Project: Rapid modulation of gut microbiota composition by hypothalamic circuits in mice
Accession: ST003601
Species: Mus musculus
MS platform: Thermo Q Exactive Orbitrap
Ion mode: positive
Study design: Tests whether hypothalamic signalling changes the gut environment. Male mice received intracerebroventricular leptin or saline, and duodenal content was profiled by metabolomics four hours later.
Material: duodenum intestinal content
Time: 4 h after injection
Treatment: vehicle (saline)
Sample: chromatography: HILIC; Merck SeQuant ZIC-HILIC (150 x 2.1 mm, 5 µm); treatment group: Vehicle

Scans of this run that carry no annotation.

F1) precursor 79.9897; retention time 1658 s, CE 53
strong (>30%): 52.987 53.476 54.262 57.132 65.082

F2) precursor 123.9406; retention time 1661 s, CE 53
strong (>30%): 64.002 77.091 92.003 96.045

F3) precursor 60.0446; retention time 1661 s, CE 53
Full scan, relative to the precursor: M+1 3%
strong (>30%): 52.362

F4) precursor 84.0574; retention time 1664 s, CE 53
strong (>30%): 53.003 56.050 62.905

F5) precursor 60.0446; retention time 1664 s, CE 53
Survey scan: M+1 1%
strong (>30%): 53.585 54.530 56.271

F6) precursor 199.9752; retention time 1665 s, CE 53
strong (>30%): 51.199 59.137 87.466 92.002 196.984

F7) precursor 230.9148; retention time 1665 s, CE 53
strong (>30%): 54.803 63.875 67.351 71.206 87.396 90.658 92.002 94.755 101.789 108.624 188.392

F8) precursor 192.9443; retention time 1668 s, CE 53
strong (>30%): 92.002
medium (5-30%): 50.081 50.702 63.156 65.157 97.893 112.261 119.411 136.273 148.590

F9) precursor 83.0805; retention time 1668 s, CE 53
strong (>30%): 66.127

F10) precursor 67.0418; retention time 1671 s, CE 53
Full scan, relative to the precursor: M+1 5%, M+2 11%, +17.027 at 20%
strong (>30%): 59.244

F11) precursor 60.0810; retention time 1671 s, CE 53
strong (>30%): 60.081
medium (5-30%): 60.045

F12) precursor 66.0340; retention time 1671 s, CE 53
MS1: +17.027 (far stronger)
strong (>30%): 66.034
weak (<5%): 51.199

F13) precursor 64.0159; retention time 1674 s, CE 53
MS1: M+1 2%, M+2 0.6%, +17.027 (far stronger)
strong (>30%): 51.968 53.485 56.798 62.365 64.018

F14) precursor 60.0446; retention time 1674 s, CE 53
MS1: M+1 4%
strong (>30%): 60.081
medium (5-30%): 60.045

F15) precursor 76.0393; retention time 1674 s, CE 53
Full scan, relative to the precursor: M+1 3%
strong (>30%): 58.065
medium (5-30%): 67.567 69.720

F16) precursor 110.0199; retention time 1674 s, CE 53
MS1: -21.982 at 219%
strong (>30%): 53.508 60.187 69.044 73.754 87.454 92.005

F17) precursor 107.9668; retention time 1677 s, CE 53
strong (>30%): 63.000
medium (5-30%): 92.004 105.935

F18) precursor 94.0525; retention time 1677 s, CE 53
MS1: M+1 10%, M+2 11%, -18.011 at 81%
strong (>30%): 52.019 54.747 61.658 78.080 78.799 80.817

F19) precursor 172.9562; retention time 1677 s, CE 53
strong (>30%): 86.096
medium (5-30%): 69.070 132.102
weak (<5%): 118.109

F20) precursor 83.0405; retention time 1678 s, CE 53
strong (>30%): 74.096
medium (5-30%): 56.050 57.962 74.060

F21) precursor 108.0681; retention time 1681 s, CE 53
strong (>30%): 63.000
medium (5-30%): 69.892

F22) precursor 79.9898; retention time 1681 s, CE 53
strong (>30%): 53.003 53.022 56.929 70.772

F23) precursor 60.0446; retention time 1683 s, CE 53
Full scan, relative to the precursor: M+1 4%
strong (>30%): 55.300

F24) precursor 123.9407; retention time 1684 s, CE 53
strong (>30%): 54.048 77.091 92.003 95.049

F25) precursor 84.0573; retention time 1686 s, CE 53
strong (>30%): 56.050 56.864 61.874 74.254

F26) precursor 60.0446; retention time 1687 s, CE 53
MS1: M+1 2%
strong (>30%): 52.155 53.109

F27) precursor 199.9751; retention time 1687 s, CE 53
strong (>30%): 50.018 51.013 53.998 92.002

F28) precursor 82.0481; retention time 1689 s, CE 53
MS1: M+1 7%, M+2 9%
strong (>30%): 55.037 82.048

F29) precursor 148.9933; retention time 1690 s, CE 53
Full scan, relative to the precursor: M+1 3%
strong (>30%): 51.641 54.516 62.791

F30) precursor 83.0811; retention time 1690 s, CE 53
strong (>30%): 51.689 54.088 60.760 65.256 65.798

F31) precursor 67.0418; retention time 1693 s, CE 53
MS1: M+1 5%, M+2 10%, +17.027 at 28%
strong (>30%): 51.895 52.890 54.609

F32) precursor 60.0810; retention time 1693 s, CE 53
strong (>30%): 60.081
medium (5-30%): 60.045

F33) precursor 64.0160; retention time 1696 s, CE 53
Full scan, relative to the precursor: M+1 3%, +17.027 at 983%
strong (>30%): 64.018

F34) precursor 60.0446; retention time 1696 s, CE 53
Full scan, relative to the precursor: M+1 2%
strong (>30%): 60.081
medium (5-30%): 60.045

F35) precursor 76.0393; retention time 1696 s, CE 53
strong (>30%): 58.066
medium (5-30%): 50.013 60.425

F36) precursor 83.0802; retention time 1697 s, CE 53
strong (>30%): 55.297 57.043 57.136

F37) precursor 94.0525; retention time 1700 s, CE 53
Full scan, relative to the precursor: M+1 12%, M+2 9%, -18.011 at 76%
strong (>30%): 52.019 53.026 69.030 92.004

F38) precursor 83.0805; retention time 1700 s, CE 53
strong (>30%): 59.049 74.097
medium (5-30%): 61.029 74.060

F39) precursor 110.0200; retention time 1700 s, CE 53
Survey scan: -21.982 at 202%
strong (>30%): 52.950 92.002 97.934

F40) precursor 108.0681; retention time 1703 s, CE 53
strong (>30%): 63.000 72.081
medium (5-30%): 61.923

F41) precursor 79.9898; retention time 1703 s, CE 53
strong (>30%): 51.515 52.958 53.022 71.842

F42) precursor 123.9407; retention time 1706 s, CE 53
strong (>30%): 63.831 66.529 77.091 86.705 93.675 106.404

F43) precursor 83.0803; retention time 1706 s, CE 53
strong (>30%): 53.768

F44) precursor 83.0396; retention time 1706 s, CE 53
strong (>30%): 74.096
medium (5-30%): 59.049 61.029

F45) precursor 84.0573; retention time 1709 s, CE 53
strong (>30%): 53.003 56.050

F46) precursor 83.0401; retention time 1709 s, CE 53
strong (>30%): 56.403 56.552 61.611

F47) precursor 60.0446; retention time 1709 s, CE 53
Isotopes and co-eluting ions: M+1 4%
strong (>30%): 59.183

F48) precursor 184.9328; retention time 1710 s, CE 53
strong (>30%): 84.044 92.002 144.066

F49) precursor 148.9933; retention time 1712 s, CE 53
strong (>30%): 56.714 81.616 92.001 93.773 95.291 117.658 129.565

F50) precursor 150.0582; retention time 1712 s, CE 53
strong (>30%): 56.050 61.011 92.001 104.053
medium (5-30%): 61.890

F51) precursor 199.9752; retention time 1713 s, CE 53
strong (>30%): 50.099 50.959 154.241

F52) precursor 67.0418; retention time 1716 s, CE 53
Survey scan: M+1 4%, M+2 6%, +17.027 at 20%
strong (>30%): 52.354 52.590 53.346

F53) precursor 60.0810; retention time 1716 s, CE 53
strong (>30%): 60.081
medium (5-30%): 60.045

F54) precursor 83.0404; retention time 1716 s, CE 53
strong (>30%): 52.989 55.788 56.828 63.539 66.860 72.661

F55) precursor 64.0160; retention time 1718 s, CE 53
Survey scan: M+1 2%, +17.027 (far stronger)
strong (>30%): 64.018
medium (5-30%): 57.175

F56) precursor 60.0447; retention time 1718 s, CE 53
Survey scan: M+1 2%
strong (>30%): 60.081
medium (5-30%): 60.045

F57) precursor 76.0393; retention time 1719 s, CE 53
strong (>30%): 58.065
medium (5-30%): 50.389 51.036 51.306 51.666 57.637

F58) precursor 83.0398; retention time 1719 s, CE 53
strong (>30%): 55.073 56.989 59.082

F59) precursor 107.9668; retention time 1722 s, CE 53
strong (>30%): 63.000
medium (5-30%): 66.034 72.081

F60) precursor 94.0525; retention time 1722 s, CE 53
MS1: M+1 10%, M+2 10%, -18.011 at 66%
strong (>30%): 52.019 55.284 72.309 90.477

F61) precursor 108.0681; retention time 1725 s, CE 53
strong (>30%): 63.000 72.081
medium (5-30%): 67.042 74.909

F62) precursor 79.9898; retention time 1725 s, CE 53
strong (>30%): 57.049 58.652

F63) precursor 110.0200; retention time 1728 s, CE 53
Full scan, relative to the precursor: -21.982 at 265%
strong (>30%): 54.590 73.562 74.336 79.803 95.753
